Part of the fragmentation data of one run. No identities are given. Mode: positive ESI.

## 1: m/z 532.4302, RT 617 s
[55.0202 2]
[88.1137 9]
[89.0052 5]
[115.0193 3]
[143.0157 34]
[161.0250 2]
[165.0898 7]
[329.2202 47]
[347.2231 7]
[403.2327 15]
[515.3533 4]
[515.4116 100]

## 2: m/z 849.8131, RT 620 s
[313.2742 2]
[548.4742 2]
[549.4869 11]
[550.4916 19]
[551.5038 30]
[552.5071 53]
[575.5038 48]
[576.5073 100]
[577.5182 8]
[578.5237 18]
[603.5350 2]
[604.5377 6]
[832.7461 3]

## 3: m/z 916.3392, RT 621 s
[610.8734 11]
[611.8782 79]
[612.8849 75]
[613.8912 38]
[614.8941 5]
[916.3381 100]

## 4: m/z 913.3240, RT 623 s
[264.2673 1]
[287.2354 1]
[591.5345 7]
[592.5358 2]
[607.8554 3]
[608.8607 24]
[609.8660 30]
[610.8701 25]
[611.8787 16]
[612.8820 10]
[613.5266 1]
[613.8848 4]
[614.6237 1]
[625.5182 2]
[894.8587 4]
[895.7734 1]
[896.7639 1]
[913.3198 100]

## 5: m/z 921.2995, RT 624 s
[611.8986 1]
[613.8928 3]
[614.8909 8]
[615.9002 14]
[616.9010 12]
[617.8965 1]
[632.8584 1]
[918.3674 1]
[921.3009 100]

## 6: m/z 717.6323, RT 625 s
[135.1156 3]
[147.1165 2]
[149.1341 3]
[161.1302 3]
[162.1365 2]
[184.0735 4]
[203.1793 2]
[215.1812 2]
[259.2375 2]
[369.3505 26]
[370.3552 83]
[371.3587 86]
[372.3612 33]
[717.6260 100]

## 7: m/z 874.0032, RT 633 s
[263.2366 5]
[573.4815 8]
[574.4909 23]
[574.5963 11]
[575.5039 62]
[576.5073 100]
[577.5242 12]
[578.5204 18]
[599.5002 32]
[600.5065 81]
[601.5096 4]
[601.5380 5]
[602.5213 24]
[838.7108 8]
[838.7524 7]
[856.7402 55]
[856.8284 5]
[856.8623 5]

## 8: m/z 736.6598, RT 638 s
[88.0771 24]
[88.1131 19]
[116.1448 3]
[179.0001 2]
[334.1722 1]
[335.1765 1]
[369.3576 2]
[431.2840 5]
[456.2874 1]
[671.3613 1]
[683.5667 2]
[701.5483 2]
[701.5740 8]
[701.6037 1]
[719.5562 1]
[736.6592 100]

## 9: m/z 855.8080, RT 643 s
[551.5046 4]
[552.5055 13]
[553.5112 22]
[554.5147 16]
[567.5167 1]
[573.4772 1]
[579.5369 6]
[580.5374 18]
[581.5403 35]
[582.5437 32]
[599.4974 1]
[609.5694 1]
[610.5878 1]
[768.5912 2]
[853.0886 3]
[855.8083 100]

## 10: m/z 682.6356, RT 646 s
[135.1201 3]
[147.1162 2]
[161.1299 2]
[162.1343 2]
[216.1891 2]
[258.2325 2]
[301.2849 3]
[302.2922 2]
[369.3512 2]
[370.3568 6]
[371.3613 4]
[383.3668 35]
[384.3698 100]
[385.3737 58]
[665.4683 4]
[665.6160 2]
[682.6373 66]

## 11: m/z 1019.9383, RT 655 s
[147.1153 1]
[161.1330 1]
[247.2388 1]
[369.3523 34]
[651.6135 1]
[671.5857 1]
[721.6041 1]
[731.6663 1]
[737.6988 3]
[937.8196 10]
[961.8148 1]
[1002.8572 1]
[1019.9486 100]

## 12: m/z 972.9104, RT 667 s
[575.5005 11]
[601.5170 42]
[603.5328 37]
[604.5359 4]
[605.5428 5]
[671.5952 9]
[672.6035 4]
[673.6107 100]
[675.6281 56]
[699.6279 10]
[847.5424 3]
[914.8214 2]
[954.9601 2]
[955.8701 10]
[969.7527 2]

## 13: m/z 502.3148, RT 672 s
[88.1127 34]
[102.1267 2]
[102.1344 1]
[116.1382 1]
[135.0770 1]
[247.2047 3]
[331.1831 1]
[333.1677 2]
[359.1980 2]
[401.2231 1]
[414.2515 5]
[415.2179 4]
[419.2650 1]
[449.2821 1]
[484.2781 2]
[485.2990 2]
[485.3285 1]
[502.3173 100]

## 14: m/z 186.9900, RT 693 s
[54.9406 5]
[67.9371 3]
[84.0867 2]
[85.9477 10]
[104.9927 100]
[109.9476 2]
[110.9542 5]
[113.9478 5]
[113.9736 4]
[127.9556 47]
[145.0965 11]
[145.9628 9]
[168.9944 3]
[169.9661 70]

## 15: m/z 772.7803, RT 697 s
[97.1016 2]
[111.1169 2]
[125.1319 2]
[184.0738 4]
[279.2323 3]
[298.2741 3]
[475.5233 36]
[492.5494 5]
[503.4814 2]
[517.5026 1]
[545.5248 2]
[571.6199 3]
[643.6371 4]
[755.7625 74]
[772.7889 100]

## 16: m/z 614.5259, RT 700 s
[83.0884 7]
[100.1129 100]
[238.9652 4]
[252.9839 7]
[266.9994 16]
[281.0143 57]
[295.0275 19]
[309.0484 10]
[521.2502 4]
[533.2933 3]
[549.3321 12]
[551.3074 8]
[563.3427 54]
[579.3744 73]
[579.5287 15]
[597.3817 25]
[597.4172 4]
[597.4655 13]

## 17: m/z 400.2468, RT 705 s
[74.0995 5]
[88.0765 6]
[88.1133 100]
[102.1304 3]
[271.1554 4]
[339.9646 4]
[341.1808 2]
[383.2317 4]
[383.2564 2]
[383.2951 2]
[400.2514 55]

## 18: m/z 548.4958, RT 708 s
[88.1138 2]
[107.0496 14]
[149.0593 39]
[163.1122 6]
[167.0705 21]
[205.1221 3]
[419.3520 80]
[475.4153 100]
[489.2552 3]
[531.2880 2]
[531.3889 2]
[531.4783 15]

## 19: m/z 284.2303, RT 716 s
[84.0816 5]
[88.1134 100]
[114.9616 6]
[143.1560 7]
[159.1484 8]
[183.1129 7]
[197.1291 10]
[199.1813 18]
[201.1600 15]
[225.1237 7]
[239.1494 12]
[242.1527 9]
[242.1855 5]
[249.1845 6]
[266.1880 5]
[267.1416 8]
[267.1760 5]
[284.2328 98]

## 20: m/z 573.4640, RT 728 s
[59.0634 23]
[412.3563 1]
[415.2791 6]
[455.2172 6]
[490.2724 3]
[513.1843 18]
[513.2462 6]
[538.3276 4]
[573.4662 100]

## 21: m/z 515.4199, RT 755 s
[55.0226 5]
[88.1144 16]
[89.0076 8]
[100.1124 11]
[101.1105 7]
[102.1293 3]
[115.0209 7]
[116.1430 5]
[125.1050 4]
[143.0164 64]
[161.0265 7]
[329.2159 85]
[347.2286 3]
[413.2723 7]
[414.2732 5]
[416.2130 7]
[437.2105 49]
[455.2236 100]

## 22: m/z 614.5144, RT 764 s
[83.0885 1]
[100.1128 19]
[238.9643 1]
[252.9831 2]
[267.0001 2]
[281.0124 7]
[295.0321 2]
[309.0447 2]
[309.0802 1]
[549.3236 3]
[551.2974 2]
[563.3424 10]
[579.3723 12]
[579.5228 1]
[579.5462 2]
[597.3893 4]
[597.4598 3]
[614.5143 100]

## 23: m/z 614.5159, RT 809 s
[83.0872 1]
[100.1125 20]
[252.9816 2]
[267.0007 2]
[281.0133 7]
[295.0310 3]
[309.0467 1]
[309.0797 1]
[549.3295 2]
[551.3030 2]
[555.1705 1]
[561.3716 1]
[563.3417 9]
[579.3725 11]
[597.3616 1]
[597.3946 4]
[597.4548 2]
[614.5154 100]

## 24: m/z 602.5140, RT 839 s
[88.0784 6]
[88.1131 40]
[272.9503 1]
[480.8359 2]
[525.2147 3]
[537.2573 3]
[542.8000 1]
[555.2625 3]
[602.5157 100]

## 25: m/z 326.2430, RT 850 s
[88.1132 93]
[89.1165 6]
[100.1123 4]
[127.0881 4]
[171.1125 4]
[181.0157 5]
[225.0786 5]
[225.1227 4]
[239.1443 11]
[242.1893 4]
[265.9545 8]
[265.9892 11]
[266.0335 3]
[284.1629 6]
[284.1959 8]
[309.1924 6]
[309.2270 21]
[326.2435 100]

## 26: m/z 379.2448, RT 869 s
[84.0826 10]
[127.0869 12]
[194.0937 10]
[214.9555 23]
[236.0739 11]
[236.1400 20]
[256.9571 10]
[258.9637 19]
[258.9860 11]
[280.0984 20]
[296.1623 28]
[296.1928 21]
[300.8881 48]
[318.9474 10]
[318.9725 10]
[319.0450 10]
[361.2453 9]
[379.2437 100]

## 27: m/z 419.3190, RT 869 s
[71.0869 8]
[85.1014 9]
[88.1137 11]
[89.1166 6]
[127.1500 11]
[149.0222 65]
[186.9895 3]
[198.9588 4]
[257.0051 4]
[275.1649 16]
[293.1784 11]
[314.9647 6]
[336.1492 5]
[337.1216 4]
[340.9358 7]
[358.9445 6]
[358.9607 5]
[419.3152 100]

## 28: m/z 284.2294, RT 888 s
[84.0822 5]
[88.1134 100]
[114.9630 5]
[141.1015 5]
[143.1558 6]
[159.1493 8]
[183.1117 7]
[197.1298 8]
[199.1432 5]
[199.1810 15]
[201.1601 8]
[224.1378 9]
[225.1254 7]
[239.1483 10]
[242.1508 9]
[266.1879 10]
[267.1487 10]
[284.2313 90]

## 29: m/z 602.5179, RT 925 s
[88.0770 5]
[88.1131 35]
[329.1970 1]
[515.3381 1]
[525.2214 2]
[537.2411 1]
[537.2676 4]
[542.3274 1]
[542.3997 1]
[555.2767 2]
[567.3348 2]
[602.5151 100]

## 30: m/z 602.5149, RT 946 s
[88.0775 6]
[88.1134 40]
[413.2756 2]
[498.2097 1]
[519.2849 1]
[525.1977 1]
[525.2130 2]
[525.2305 1]
[537.2507 2]
[537.2675 1]
[542.2041 2]
[542.2596 3]
[544.5416 1]
[558.8729 1]
[585.3018 1]
[602.5161 100]

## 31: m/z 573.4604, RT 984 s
[59.0628 23]
[253.9886 1]
[453.1927 1]
[455.2351 1]
[513.1821 4]
[513.2216 2]
[522.2990 1]
[573.4654 100]

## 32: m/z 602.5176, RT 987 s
[88.0767 5]
[88.1132 37]
[515.3452 1]
[525.2168 1]
[602.5163 100]

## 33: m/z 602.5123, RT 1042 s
[88.0766 5]
[88.1134 38]
[525.2181 3]
[602.5118 100]

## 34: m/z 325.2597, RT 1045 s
[84.0821 7]
[88.1133 100]
[127.0891 5]
[181.0583 4]
[196.1432 4]
[208.1704 7]
[210.1602 5]
[222.9765 4]
[223.1068 16]
[224.1066 7]
[224.1403 7]
[224.1735 8]
[238.1533 16]
[242.1446 6]
[242.1843 13]
[264.9867 21]
[266.1868 5]
[283.1823 6]

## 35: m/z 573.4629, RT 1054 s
[59.0632 21]
[88.1154 1]
[453.1877 2]
[490.2565 2]
[490.2697 1]
[513.1794 1]
[513.1968 2]
[513.2783 1]
[538.3330 1]
[573.4641 100]

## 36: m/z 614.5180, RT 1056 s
[83.0875 1]
[100.1131 22]
[252.9819 2]
[267.0022 2]
[281.0138 7]
[295.0292 3]
[309.0462 2]
[510.9036 1]
[515.3279 1]
[549.3368 2]
[551.3094 2]
[552.8573 1]
[563.3411 8]
[579.3723 10]
[579.5388 2]
[597.3888 5]
[597.4621 3]
[614.5153 100]

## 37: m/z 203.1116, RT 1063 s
[60.0473 5]
[82.9989 100]
[98.0969 5]
[101.0085 69]
[101.9519 23]
[102.0916 12]
[102.1288 8]
[102.9558 6]
[125.0279 7]
[143.0175 13]
[143.0554 96]
[161.0979 7]
[161.9678 10]
[162.0044 6]
[162.0364 5]
[186.1109 6]
[190.0408 5]
[203.1135 40]

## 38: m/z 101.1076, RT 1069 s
[55.0577 9]
[56.0607 16]
[59.0635 28]
[83.0885 2]
[84.0904 19]
[101.1098 100]

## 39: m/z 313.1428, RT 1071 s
[91.0559 69]
[149.0231 100]
[164.9192 5]
[205.0858 30]
[226.1292 2]
[313.1447 39]

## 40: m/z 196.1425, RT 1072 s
[59.0616 3]
[69.9626 2]
[73.0284 10]
[95.0267 2]
[111.0883 2]
[112.0513 24]
[113.9521 8]
[136.0719 1]
[154.0572 4]
[154.0975 26]
[154.9800 16]
[161.0963 7]
[179.0826 8]
[179.1055 4]
[179.1208 4]
[196.1436 100]

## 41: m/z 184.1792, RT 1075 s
[59.0629 8]
[82.9991 19]
[84.0823 14]
[85.0413 3]
[88.1127 2]
[100.1120 2]
[101.0087 10]
[101.1081 55]
[124.0236 8]
[125.0332 3]
[125.1049 3]
[142.0471 2]
[142.0660 3]
[142.0923 5]
[142.9389 8]
[143.0562 11]
[166.1372 3]
[184.1813 100]

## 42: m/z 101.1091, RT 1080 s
[54.0468 2]
[55.0578 14]
[56.0606 17]
[59.0636 40]
[60.0484 2]
[84.0908 18]
[101.1105 100]

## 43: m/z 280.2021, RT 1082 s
[98.9761 100]
[99.9797 26]
[113.0594 15]
[137.0339 9]
[149.0234 31]
[150.0266 21]
[158.9960 37]
[159.0324 49]
[160.0007 29]
[160.0359 34]
[196.1068 21]
[201.0466 23]
[202.0482 58]
[219.0539 10]
[220.0577 18]
[220.0947 21]
[238.1525 24]
[280.2019 76]

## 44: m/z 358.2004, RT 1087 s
[98.9770 3]
[149.0220 2]
[152.0610 3]
[165.0683 2]
[196.9216 3]
[205.0858 2]
[214.9577 2]
[215.0211 3]
[228.0908 2]
[256.9650 65]
[265.0623 2]
[297.9937 3]
[313.1435 4]
[341.0942 100]

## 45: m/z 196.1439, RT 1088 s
[69.9655 9]
[71.9418 5]
[73.0299 7]
[95.0249 7]
[112.0507 39]
[113.9514 87]
[137.0665 11]
[154.0929 30]
[154.9778 100]
[196.1470 85]

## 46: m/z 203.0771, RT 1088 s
[82.9991 100]
[101.0094 81]
[102.0138 6]
[102.0915 8]
[111.0087 5]
[125.0209 5]
[143.0160 30]
[143.0545 77]
[162.0063 8]
[203.0772 13]

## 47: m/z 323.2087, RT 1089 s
[84.0824 8]
[98.9759 21]
[104.9927 23]
[159.0320 8]
[159.0657 17]
[180.0780 7]
[201.0051 9]
[202.9717 9]
[219.1015 13]
[240.1466 15]
[240.1701 19]
[262.9279 14]
[262.9826 100]
[263.0280 18]
[263.1457 12]
[263.9888 12]
[281.1562 15]
[323.2107 92]

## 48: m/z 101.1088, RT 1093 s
[55.0573 9]
[56.0610 16]
[59.0639 36]
[60.0471 2]
[83.0024 1]
[83.0895 1]
[84.0910 19]
[101.1106 100]

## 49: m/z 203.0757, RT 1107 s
[82.9993 100]
[98.9764 5]
[101.0091 65]
[101.9525 6]
[102.0936 8]
[102.9579 4]
[111.0034 3]
[118.0849 2]
[124.0239 2]
[143.0212 15]
[143.0550 94]
[151.0721 3]
[161.9684 3]
[168.1104 5]
[173.1054 4]
[186.1133 3]
[188.1241 3]
[203.0767 6]

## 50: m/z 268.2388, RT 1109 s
[84.0823 23]
[106.9664 7]
[108.0798 11]
[125.1095 15]
[126.0928 20]
[127.0846 9]
[143.1545 100]
[152.1057 28]
[167.1560 18]
[185.1650 18]
[185.1845 10]
[191.1548 9]
[209.1637 54]
[226.1213 9]
[226.1556 14]
[251.1216 8]
[251.1848 36]
[268.2376 94]

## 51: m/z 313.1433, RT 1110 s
[65.0408 2]
[91.0550 95]
[149.0236 100]
[205.0848 35]
[239.0659 4]
[271.9328 7]
[294.9140 2]
[313.1425 41]

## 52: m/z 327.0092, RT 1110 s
[77.0362 7]
[98.9845 100]
[100.1111 9]
[152.0618 24]
[153.0672 5]
[168.0587 11]
[174.9900 81]
[175.0181 5]
[215.0267 29]
[222.9842 4]
[228.0967 13]
[229.0985 5]
[233.0347 24]
[250.9984 74]
[251.0482 20]
[309.1744 5]
[310.1734 7]
[327.0067 78]

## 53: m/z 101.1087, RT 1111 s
[55.0578 10]
[56.0611 19]
[59.0637 45]
[60.0472 3]
[83.0865 1]
[84.0918 24]
[101.1104 100]

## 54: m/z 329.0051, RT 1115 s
[59.0603 2]
[80.9742 5]
[98.9848 92]
[100.1138 3]
[174.9906 42]
[176.9889 19]
[181.0507 2]
[225.1007 3]
[250.9979 18]
[252.9959 40]
[268.9419 2]
[269.1921 3]
[270.1478 4]
[312.2267 3]
[329.0047 100]

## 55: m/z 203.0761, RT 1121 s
[82.9993 100]
[101.0093 84]
[101.9503 9]
[101.9719 5]
[102.0926 8]
[125.0253 5]
[128.9523 4]
[142.9762 5]
[143.0193 14]
[143.0558 95]
[159.0909 4]
[161.0972 5]
[161.9674 7]
[162.0080 6]
[173.1077 4]
[185.0412 5]
[186.1134 6]
[203.0761 17]

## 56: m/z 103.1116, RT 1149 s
[53.0057 3]
[58.0686 8]
[58.9807 6]
[59.0706 12]
[60.0471 100]
[60.0831 18]
[61.0499 63]
[61.0672 56]
[61.0867 20]
[62.0698 7]
[74.0968 4]
[75.0997 9]
[75.9473 3]
[85.0854 10]
[86.0620 6]

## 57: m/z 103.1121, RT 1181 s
[53.0051 3]
[58.0679 20]
[58.9815 10]
[59.0711 13]
[60.0463 100]
[60.0832 26]
[60.9589 3]
[61.0501 81]
[61.0670 45]
[61.0840 24]
[62.0714 8]
[67.9936 4]
[73.0848 3]
[74.1004 3]
[75.1013 10]
[75.9462 4]
[85.0839 12]
[86.0613 13]

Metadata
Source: Homo sapiens
Study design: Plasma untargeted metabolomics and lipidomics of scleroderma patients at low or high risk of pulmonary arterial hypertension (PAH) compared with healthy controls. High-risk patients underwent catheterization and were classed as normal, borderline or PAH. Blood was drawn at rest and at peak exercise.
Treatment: rest
Material: plasma
Clinical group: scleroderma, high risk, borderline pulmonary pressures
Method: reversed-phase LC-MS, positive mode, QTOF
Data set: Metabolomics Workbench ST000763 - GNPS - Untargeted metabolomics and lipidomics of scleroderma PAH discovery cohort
